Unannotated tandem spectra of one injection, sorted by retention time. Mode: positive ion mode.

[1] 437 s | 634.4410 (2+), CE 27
up to 10%: m/z 89.0592 95.0850 109.1006 111.0433 133.0851 155.0689 173.4970 173.5066 177.1106 183.1732 199.1679 226.9499 228.2021 243.1212 255.2301
over 30%: m/z 227.1989

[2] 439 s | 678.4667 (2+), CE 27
up to 10%: m/z 95.0848 109.1003 129.0651 130.0491 133.1004 134.1036 147.0747 171.1367 173.4951 173.5048 177.1105 184.0721 199.1682 228.2028 251.1991 255.2303 283.2609 287.1467 532.4407
10 to 30%: m/z 89.0592 133.0851
over 30%: m/z 227.1989

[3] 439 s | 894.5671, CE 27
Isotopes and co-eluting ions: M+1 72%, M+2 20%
up to 10%: m/z 219.1724 408.0457 431.1986 433.1819 478.4189 599.3531
10 to 30%: m/z 165.0535 219.0999 221.1162 267.1205 323.1837 527.2963 597.2286 691.3438 747.4055
over 30%: m/z 415.1720 431.1668 471.2332 487.2291 543.2916 579.2181 635.2808

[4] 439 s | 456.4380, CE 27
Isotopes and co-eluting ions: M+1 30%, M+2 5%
up to 10%: m/z 218.2099 228.2306 255.2301
over 30%: m/z 200.1995 283.2611 456.4380

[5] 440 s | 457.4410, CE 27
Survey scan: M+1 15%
up to 10%: m/z 88.0753 102.0908 218.2100 219.2135 228.2306 229.2341 255.2301 256.2335
10 to 30%: m/z 200.1995 201.2030 283.2611 284.2645
over 30%: m/z 457.4413

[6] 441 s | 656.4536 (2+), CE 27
up to 10%: m/z 87.0433 95.0848 109.1003 111.0434 148.8423 155.0691 171.1368 173.4977 177.1105 199.1680 228.2019 243.1211 255.2300 283.2612 287.1466 311.2916 312.2954 313.2988 331.1734
10 to 30%: m/z 89.0592 133.0850
over 30%: m/z 227.1988

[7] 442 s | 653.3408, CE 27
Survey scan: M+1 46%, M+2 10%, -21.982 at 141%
up to 10%: m/z 84.0437 129.0650 130.0492 147.0753 158.9627 226.9497 243.2089 261.2193 279.2300
over 30%: m/z 653.3403

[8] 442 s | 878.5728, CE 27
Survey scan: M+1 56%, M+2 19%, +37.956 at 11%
up to 10%: m/z 83.0486 190.2143 205.1208 236.9089 259.2216 307.1226 456.5337
10 to 30%: m/z 184.0718 219.1726 267.1203 323.1832 563.2231 581.2342 619.2866
over 30%: m/z 415.1720 471.2346 527.2968 583.3583 675.3481 731.4111 787.4725 843.5352

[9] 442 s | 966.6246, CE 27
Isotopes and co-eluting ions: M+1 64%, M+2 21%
up to 10%: m/z 203.1050 527.2968
over 30%: m/z 259.1673

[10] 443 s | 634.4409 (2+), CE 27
up to 10%: m/z 87.0434 89.0593 95.0848 109.1004 133.0852 133.1002 134.1037 155.0693 171.1366 173.4966 173.5058 177.1109 183.1729 199.1676 226.9496 228.2021 243.1210 255.2297 287.1467 331.1726
over 30%: m/z 227.1989

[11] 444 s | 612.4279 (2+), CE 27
up to 10%: m/z 89.0592 95.0486 95.0847 109.1004 111.0431 133.0851 137.0585 173.4965 173.5056 177.1108 199.1678 228.2021 255.2295 312.2961 313.2970 559.4678 577.4757 612.4273
10 to 30%: m/z 279.2299
over 30%: m/z 227.1989

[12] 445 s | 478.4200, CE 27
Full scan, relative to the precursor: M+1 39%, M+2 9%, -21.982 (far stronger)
up to 10%: m/z 78.0074 83.8681 148.8221 148.8311 148.8403 148.8505 148.8599 148.8690 148.9037 174.1746 215.0788 228.2303 298.8270 412.3875
10 to 30%: m/z 337.2713
over 30%: m/z 200.1994 478.4196

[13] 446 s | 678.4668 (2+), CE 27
up to 10%: m/z 95.0852 109.1007 129.0649 130.0492 134.1037 147.0747 177.1109 184.0722 199.1679 228.2023 243.1218 251.1998 255.2305 407.8296 532.4420
10 to 30%: m/z 89.0592 133.0849 133.1006 171.1368 173.4975 283.2615
over 30%: m/z 227.1990

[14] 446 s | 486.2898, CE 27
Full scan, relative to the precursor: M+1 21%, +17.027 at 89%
up to 10%: m/z 91.0535 111.0798 147.0793 148.0825 149.0950 150.0985 153.0901 171.1002 172.1034
over 30%: m/z 133.1004 134.1037

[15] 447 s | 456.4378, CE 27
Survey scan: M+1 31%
up to 10%: m/z 218.2099 228.2306 255.2301
over 30%: m/z 200.1996 283.2612 456.4381

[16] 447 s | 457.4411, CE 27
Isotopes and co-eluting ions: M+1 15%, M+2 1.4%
up to 10%: m/z 88.0752 102.0907 218.2099 219.2132 228.2305 229.2341 255.2299 256.2334 401.2214
10 to 30%: m/z 200.1995 201.2030 283.2611 284.2645
over 30%: m/z 457.4412

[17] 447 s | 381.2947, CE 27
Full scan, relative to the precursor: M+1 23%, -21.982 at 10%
up to 10%: m/z 89.0591 192.0692 353.8957 357.9221
over 30%: m/z 381.2948

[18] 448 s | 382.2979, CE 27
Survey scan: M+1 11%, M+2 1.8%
up to 10%: m/z 107.1144 126.0904 172.8353 211.8156 283.1722
10 to 30%: m/z 116.0699
over 30%: m/z 382.2982

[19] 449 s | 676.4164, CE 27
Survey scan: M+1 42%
up to 10%: m/z 91.0538 105.0693 135.0800 184.0726 261.1443 262.1489 265.1399 317.1735 576.3938
10 to 30%: m/z 153.0899 171.1004 335.1833
over 30%: m/z 133.1003 147.0795

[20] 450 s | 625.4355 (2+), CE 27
up to 10%: m/z 89.0592 95.0851 109.1004 133.0852 173.5023 199.1680 228.2025 255.2297 279.2300 280.2335 625.4382
over 30%: m/z 227.1989

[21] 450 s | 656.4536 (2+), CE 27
up to 10%: m/z 87.0433 95.0483 135.1149 149.9209 155.0687 171.1367 177.1105 199.1677 228.2023 243.1208 255.2299 311.2919 312.2957 313.2986 477.4987 872.7689 1059.1969
10 to 30%: m/z 89.0590 133.0849 173.4968 283.2610
over 30%: m/z 227.1989

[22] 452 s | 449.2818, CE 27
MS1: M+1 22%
up to 10%: m/z 329.2404 381.2657
over 30%: m/z 90.9761 381.2947

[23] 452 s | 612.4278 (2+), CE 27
up to 10%: m/z 87.0434 89.0590 95.0850 109.1005 155.0686 171.1365 177.1109 199.1676 228.2020 255.2301 280.2336 283.2610 311.2920 313.2988 320.2562 612.4266
10 to 30%: m/z 133.0851 173.5027 279.2302 312.2955 577.4727
over 30%: m/z 227.1989

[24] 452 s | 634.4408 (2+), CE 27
up to 10%: m/z 89.0589 95.0850 109.1004 148.8237 148.8336 148.8438 148.8537 148.8620 173.4959 173.5046 177.1111 199.1682 228.2022 243.1209 255.2302 362.9244 375.1995
10 to 30%: m/z 133.0852 171.1370 226.9498 283.2610
over 30%: m/z 227.1989

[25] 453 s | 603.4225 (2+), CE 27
up to 10%: m/z 89.0593 133.0851 199.1682 228.2022 255.2300
over 30%: m/z 227.1989

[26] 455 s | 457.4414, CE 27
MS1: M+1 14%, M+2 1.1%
up to 10%: m/z 85.0278 88.0752 218.2099 219.2133 228.2305 229.2339 255.2300 256.2334 257.2653 401.2214
10 to 30%: m/z 200.1994 201.2029 283.2610 284.2644
over 30%: m/z 457.4410

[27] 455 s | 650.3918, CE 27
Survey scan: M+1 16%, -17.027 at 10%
up to 10%: m/z 91.0538 92.0571 131.1094 135.1074 136.0830 149.0860 154.0937 164.1798 171.0938 172.1041 185.1913 335.1838 337.1900 406.4627
10 to 30%: m/z 148.0829 153.0903 171.1003 311.2917 336.1876
over 30%: m/z 133.1003 134.1036 147.0794

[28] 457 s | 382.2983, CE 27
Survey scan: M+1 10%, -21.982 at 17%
10 to 30%: m/z 144.9355 168.1764 380.1867
over 30%: m/z 116.0700 382.2984

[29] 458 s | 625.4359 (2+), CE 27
up to 10%: m/z 89.0591 95.0850 133.0854 148.8314 148.8411 148.8506 171.1367 173.5020 199.1678 228.2028 255.2305 279.2297 280.2334 283.2617 359.2775 625.4393
over 30%: m/z 227.1990

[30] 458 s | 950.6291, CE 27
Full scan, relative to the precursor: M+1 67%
up to 10%: m/z 203.1054 469.2188 525.2802
over 30%: m/z 259.1674

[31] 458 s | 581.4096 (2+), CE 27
up to 10%: m/z 89.0592 133.0851 228.2023
over 30%: m/z 227.1989

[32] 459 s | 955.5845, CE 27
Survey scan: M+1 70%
up to 10%: m/z 106.1741 106.1787 173.5024 416.6595 721.4226
over 30%: m/z 955.5837

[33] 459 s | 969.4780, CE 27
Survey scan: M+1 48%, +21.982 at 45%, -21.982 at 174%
up to 10%: m/z 78.8874 81.0695 126.1141 178.9186 199.0013 409.0672 479.2104 483.1523 535.2389 553.2495 635.3377 636.2676 969.4763
10 to 30%: m/z 198.9731 461.2004 615.2029
over 30%: m/z 278.9386 296.9491 337.2715 633.2133

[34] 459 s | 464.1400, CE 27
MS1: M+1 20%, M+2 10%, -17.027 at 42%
up to 10%: m/z 149.0440 151.0406 169.0508 225.0410 326.9832 341.0146 342.0167 344.9926
10 to 30%: m/z 91.0569 167.0543 343.0131 359.0257 360.0259 431.0839
over 30%: m/z 361.0233

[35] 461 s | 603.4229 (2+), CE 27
up to 10%: m/z 89.0592 133.0851 173.4989 199.1678 228.2023 255.2301
over 30%: m/z 227.1989

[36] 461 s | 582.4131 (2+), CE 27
up to 10%: m/z 89.0592 95.0849 133.0849 142.9379 173.4984 199.1677 200.1713 229.2045 255.2303
over 30%: m/z 227.1989 228.2022

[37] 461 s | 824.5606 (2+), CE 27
up to 10%: m/z 131.0691 148.8260 148.8350 148.8441 148.8526 148.8967 173.4993 177.1109 184.0723 199.1681 228.2018 243.1208 256.2329 271.2242 419.2257 530.4184 679.4417 704.5230
10 to 30%: m/z 89.0593 133.0852
over 30%: m/z 227.1990 255.2301

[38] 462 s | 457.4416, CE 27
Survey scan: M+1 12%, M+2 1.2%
up to 10%: m/z 88.0752 102.0906 218.2092 219.2133 228.2306 229.2342 255.2299 256.2335 401.2205
10 to 30%: m/z 200.1994 201.2029 283.2610 284.2644
over 30%: m/z 457.4410

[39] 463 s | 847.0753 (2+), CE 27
up to 10%: m/z 87.0435 173.4949 177.1110 184.0720 199.1677 200.4406 210.9355 220.2047 228.2023 257.4247 283.2615 337.2719 419.2249 442.8491 510.8133 885.9416
10 to 30%: m/z 89.0593 133.0851 173.5040 256.2338
over 30%: m/z 227.1990 255.2300

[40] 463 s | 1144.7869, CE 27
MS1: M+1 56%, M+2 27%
up to 10%: m/z 199.1683 255.2297
over 30%: m/z 227.1989

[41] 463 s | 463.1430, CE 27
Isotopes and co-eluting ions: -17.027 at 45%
up to 10%: m/z 150.0425 167.0543 168.0539 225.0410 341.0153 343.9949
10 to 30%: m/z 91.0569 149.0439 342.0156 430.0862
over 30%: m/z 359.0257 360.0262

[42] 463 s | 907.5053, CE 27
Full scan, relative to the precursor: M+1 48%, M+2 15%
up to 10%: m/z 81.0693 83.0849 95.0849 109.1003 119.0847 121.1000 148.8378 148.8488 148.8580 263.2346
over 30%: m/z 337.2713

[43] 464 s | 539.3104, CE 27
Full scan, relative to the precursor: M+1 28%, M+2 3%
up to 10%: m/z 173.5023
over 30%: m/z 142.9376

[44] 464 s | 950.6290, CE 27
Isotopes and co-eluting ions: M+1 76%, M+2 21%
up to 10%: m/z 203.1049 274.9670 469.2188
over 30%: m/z 259.1673

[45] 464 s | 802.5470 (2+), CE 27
up to 10%: m/z 87.0434 155.0695 173.4964 173.5056 177.1108 184.0719 199.0943 199.1680 228.2024 243.1203 256.2336 283.2614 375.1987 407.6085 407.6394 419.2261
10 to 30%: m/z 89.0592 133.0850
over 30%: m/z 227.1989 255.2300

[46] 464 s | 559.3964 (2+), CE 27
up to 10%: m/z 89.0593 133.0852 199.1679 228.2022 255.2297
over 30%: m/z 227.1989

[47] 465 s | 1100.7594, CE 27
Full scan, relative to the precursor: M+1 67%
up to 10%: m/z 199.1680 255.2298
over 30%: m/z 227.1989

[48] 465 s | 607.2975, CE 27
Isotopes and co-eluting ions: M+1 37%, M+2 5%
10 to 30%: m/z 142.9376
over 30%: m/z 164.9193

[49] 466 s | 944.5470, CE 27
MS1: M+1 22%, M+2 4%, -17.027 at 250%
up to 10%: m/z 81.0693 83.0848 95.0848 109.1004 135.1158 406.4901
over 30%: m/z 337.2711 338.2746 339.2773

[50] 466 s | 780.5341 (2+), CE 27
up to 10%: m/z 87.0435 95.0849 109.1006 111.0433 131.0690 137.0587 155.0693 173.4959 173.5047 177.1103 199.0954 228.2021 243.1208 256.2332 287.1469 331.1732 375.1990
10 to 30%: m/z 89.0592 133.0850
over 30%: m/z 184.0720 227.1989 255.2299

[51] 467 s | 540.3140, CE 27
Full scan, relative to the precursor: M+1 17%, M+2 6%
up to 10%: m/z 89.0591 133.0850 143.9366 177.1108 327.1994
10 to 30%: m/z 340.3183
over 30%: m/z 142.9375

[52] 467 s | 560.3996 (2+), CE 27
up to 10%: m/z 89.0592 95.0847 133.0854 173.5015 199.1678 229.2049 255.2301 256.2332
over 30%: m/z 227.1989 228.2023

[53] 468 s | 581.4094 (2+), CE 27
up to 10%: m/z 89.0591 133.0850 171.1366 173.4957 173.5050 199.1678 228.2024 255.2299 540.3132
10 to 30%: m/z 142.9376
over 30%: m/z 227.1989

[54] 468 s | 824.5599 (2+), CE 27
up to 10%: m/z 87.0434 155.0692 177.1106 228.2021 256.2336 354.4025 375.1993 670.7671 673.4428 887.4262 1121.2394 1388.3757 1429.7399 1460.4315 1545.6400
10 to 30%: m/z 89.0592 133.0851 173.5027 199.1677 283.2609
over 30%: m/z 227.1988 255.2299

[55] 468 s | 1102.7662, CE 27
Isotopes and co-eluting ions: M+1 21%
up to 10%: m/z 87.0433 199.1682 201.0935 229.2047 255.2297 262.0099 268.0855 380.6501 408.8406 408.8694 430.3007 492.5999 506.3615 746.3315 779.9037 848.4953 878.3715
over 30%: m/z 227.1989 228.2019

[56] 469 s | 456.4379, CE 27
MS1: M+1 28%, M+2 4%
up to 10%: m/z 85.0280 218.2100 228.2305 255.2299
over 30%: m/z 200.1995 283.2610 456.4377

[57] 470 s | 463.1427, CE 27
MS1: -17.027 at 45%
up to 10%: m/z 149.0438 150.0433 168.0539 223.0621 225.0411 325.9835 341.0153 343.9954
10 to 30%: m/z 91.0569 167.0543 342.0154 430.0862
over 30%: m/z 359.0257 360.0261

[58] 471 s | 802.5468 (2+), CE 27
up to 10%: m/z 87.0435 95.0850 109.1005 137.0589 155.0692 177.1108 184.0718 185.0750 199.1678 228.2026 232.9069 256.2335 287.1462 306.8498 331.1734 1471.5111
10 to 30%: m/z 89.0592 133.0852 173.5004 283.2614
over 30%: m/z 227.1989 255.2300

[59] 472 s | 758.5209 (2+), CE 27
up to 10%: m/z 95.0850 109.1006 111.0434 137.0587 177.1110 199.0951 199.1680 228.2026 243.1207 256.2333 279.2304 283.2604 287.1466 331.1714 375.1985 599.4896
10 to 30%: m/z 89.0592 133.0851 173.5006 184.0720
over 30%: m/z 227.1988 255.2299

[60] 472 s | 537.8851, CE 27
up to 10%: m/z 89.0592 95.0850 133.0851 199.1678 255.2298
10 to 30%: m/z 228.2022
over 30%: m/z 227.1989

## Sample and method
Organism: Helicoverpa armigera
Instrument: Thermo Fusion Tribrid Orbitrap
Sample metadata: time: late response (48 h); treatment: artificial diet with rCanPI-7 protease inhibitor; medium: artificial diet; method: positive mode; material: whole larvae; sample source: Late
Dataset: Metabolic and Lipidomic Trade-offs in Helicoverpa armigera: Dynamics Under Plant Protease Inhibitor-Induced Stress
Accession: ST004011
